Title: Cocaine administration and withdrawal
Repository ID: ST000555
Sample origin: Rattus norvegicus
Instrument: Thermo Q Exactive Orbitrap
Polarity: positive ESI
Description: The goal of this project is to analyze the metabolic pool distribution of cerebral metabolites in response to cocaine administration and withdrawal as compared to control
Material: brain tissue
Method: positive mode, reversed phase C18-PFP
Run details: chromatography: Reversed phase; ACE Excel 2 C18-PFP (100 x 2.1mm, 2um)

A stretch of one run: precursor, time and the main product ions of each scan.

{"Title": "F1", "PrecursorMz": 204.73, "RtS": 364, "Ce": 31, "ions": [[157.98,4],[160.96,100],[170.06,7],[171.93,6],[173.05,5],[177.06,4],[178.94,20],[186.04,10],[187.11,30]]}

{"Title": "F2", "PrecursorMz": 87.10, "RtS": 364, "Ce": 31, "ions": [[55.17,100],[57.06,11],[69.15,59]]}

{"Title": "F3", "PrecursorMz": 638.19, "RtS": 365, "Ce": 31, "ions": [[337.37,10],[338.46,12],[339.38,15],[340.27,12],[351.26,5],[352.19,7],[353.33,10],[481.25,6],[591.21,14],[593.43,7],[601.88,41],[602.63,100],[604.49,6],[605.23,6],[606.62,7],[607.30,7],[619.49,37],[620.41,63]]}

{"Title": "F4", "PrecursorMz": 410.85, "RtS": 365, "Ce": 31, "ions": [[153.01,100],[154.08,39],[265.11,16],[265.86,15],[279.70,18],[348.63,11],[349.23,26],[349.98,34],[350.95,51],[365.08,25],[367.23,13],[368.34,12],[377.04,13],[378.10,24],[378.93,59],[391.65,14],[392.39,11],[393.21,49]]}

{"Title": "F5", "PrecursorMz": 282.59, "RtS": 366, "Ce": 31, "ions": [[153.01,26],[176.99,21],[223.04,24],[235.99,24],[237.10,44],[238.01,19],[238.99,40],[247.16,13],[249.88,76],[251.01,74],[253.00,15],[255.06,15],[264.18,39],[265.07,100],[266.00,19],[267.86,13],[268.86,15],[282.60,12]]}

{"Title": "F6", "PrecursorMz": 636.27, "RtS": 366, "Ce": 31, "ions": [[337.27,17],[349.18,46],[350.42,27],[351.17,100],[352.28,33],[366.13,20],[455.26,26],[575.21,21],[589.19,16],[591.06,15],[601.48,62],[602.95,23],[603.70,24],[604.69,19],[616.91,28],[617.68,25],[618.34,34],[619.32,73]]}

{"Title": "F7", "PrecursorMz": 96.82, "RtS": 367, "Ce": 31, "ions": [[55.17,77],[67.21,49],[69.20,100],[79.14,91],[97.01,17]]}

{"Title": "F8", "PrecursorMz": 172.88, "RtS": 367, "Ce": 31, "ions": [[140.98,100]]}

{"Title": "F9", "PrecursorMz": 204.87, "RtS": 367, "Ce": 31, "ions": [[158.05,6],[160.89,100],[162.12,3],[170.11,5],[172.05,7],[173.04,4],[177.10,5],[179.06,24],[186.05,19],[187.06,24]]}

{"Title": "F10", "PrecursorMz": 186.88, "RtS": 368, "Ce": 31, "ions": [[110.18,7],[111.13,14],[123.18,13],[126.07,8],[127.13,9],[140.26,10],[141.05,14],[142.02,15],[143.06,18],[151.04,11],[154.20,30],[155.00,100],[158.09,11],[159.11,13],[168.18,34],[169.04,96],[170.01,16],[172.76,7]]}

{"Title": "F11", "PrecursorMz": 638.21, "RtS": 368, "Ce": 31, "ions": [[337.23,17],[338.26,17],[339.33,17],[340.41,13],[601.69,21],[602.49,100],[619.61,24],[620.49,89]]}

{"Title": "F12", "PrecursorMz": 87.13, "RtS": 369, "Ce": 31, "ions": [[55.06,100],[57.16,8],[69.07,66]]}

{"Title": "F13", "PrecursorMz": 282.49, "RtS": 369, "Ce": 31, "ions": [[152.99,100],[177.04,13],[218.99,10],[223.16,24],[236.06,14],[237.07,38],[239.05,18],[247.14,19],[249.28,11],[250.01,46],[251.01,72],[253.07,20],[254.96,10],[263.19,12],[264.23,26],[265.09,72],[266.03,14],[268.87,16]]}

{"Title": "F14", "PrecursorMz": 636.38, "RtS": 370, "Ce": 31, "ions": [[337.26,33],[339.35,33],[455.20,4],[600.84,7],[601.50,100],[603.42,10],[617.40,8],[618.43,8],[619.55,70]]}

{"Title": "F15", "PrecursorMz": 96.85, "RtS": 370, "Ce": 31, "ions": [[54.89,45],[69.16,100],[79.13,23]]}

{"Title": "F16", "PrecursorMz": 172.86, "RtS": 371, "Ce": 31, "ions": [[141.05,100]]}

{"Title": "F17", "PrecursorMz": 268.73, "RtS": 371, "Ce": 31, "ions": [[197.21,18],[205.76,17],[219.09,16],[222.11,53],[223.02,68],[224.19,48],[224.98,68],[225.96,22],[235.98,58],[237.04,100],[238.05,16],[239.07,20],[240.08,26],[241.02,30],[250.04,34],[251.14,89],[253.46,19],[254.95,22]]}

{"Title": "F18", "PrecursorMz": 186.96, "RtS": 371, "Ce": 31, "ions": [[111.13,9],[123.15,6],[127.14,12],[129.15,10],[140.24,10],[141.08,11],[142.06,7],[142.99,27],[144.05,7],[151.16,7],[154.07,10],[155.02,100],[156.99,6],[158.14,6],[159.09,10],[168.29,23],[169.11,66],[170.08,20]]}

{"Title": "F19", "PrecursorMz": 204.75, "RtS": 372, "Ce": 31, "ions": [[158.13,7],[159.06,4],[160.09,6],[160.99,100],[161.98,3],[169.08,10],[169.98,13],[171.97,15],[173.11,5],[176.06,5],[177.08,7],[179.05,27],[186.07,36],[187.06,56]]}

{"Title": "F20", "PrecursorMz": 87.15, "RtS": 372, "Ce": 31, "ions": [[55.10,100],[57.14,9],[69.15,73],[87.22,3]]}

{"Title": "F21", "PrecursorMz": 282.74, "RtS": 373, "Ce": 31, "ions": [[153.13,10],[176.85,19],[222.99,25],[225.03,12],[236.18,15],[237.04,37],[237.93,14],[239.13,27],[247.32,10],[249.94,64],[251.01,78],[253.08,22],[253.92,12],[254.93,14],[263.99,31],[265.09,100],[265.98,10],[267.00,14]]}

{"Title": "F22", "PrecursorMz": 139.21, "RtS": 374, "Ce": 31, "ions": [[107.05,64],[121.05,100],[125.08,12],[138.98,13]]}

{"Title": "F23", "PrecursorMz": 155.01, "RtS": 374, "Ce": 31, "ions": [[123.16,100],[127.01,4]]}

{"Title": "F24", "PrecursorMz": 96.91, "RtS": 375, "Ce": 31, "ions": [[55.07,51],[69.13,100],[78.98,28]]}

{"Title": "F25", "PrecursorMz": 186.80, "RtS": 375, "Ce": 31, "ions": [[111.11,12],[123.10,13],[126.17,10],[139.13,8],[140.20,13],[141.03,16],[142.02,10],[143.07,22],[151.08,8],[153.98,23],[155.00,58],[157.01,6],[158.04,6],[159.02,11],[168.28,51],[169.05,100],[170.06,10],[187.06,11]]}

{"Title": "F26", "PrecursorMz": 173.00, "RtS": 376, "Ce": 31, "ions": [[140.14,5],[141.05,100]]}

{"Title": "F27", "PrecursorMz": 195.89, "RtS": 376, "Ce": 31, "ions": [[163.95,100]]}

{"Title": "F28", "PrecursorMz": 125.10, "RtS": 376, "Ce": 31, "ions": [[93.03,10],[107.05,100],[125.05,11]]}

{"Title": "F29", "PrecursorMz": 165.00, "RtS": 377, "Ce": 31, "ions": [[117.99,14],[132.00,67],[133.00,100],[133.95,38],[149.92,3]]}

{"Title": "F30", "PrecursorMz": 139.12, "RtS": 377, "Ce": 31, "ions": [[107.06,60],[121.05,100],[124.99,13],[139.06,14]]}
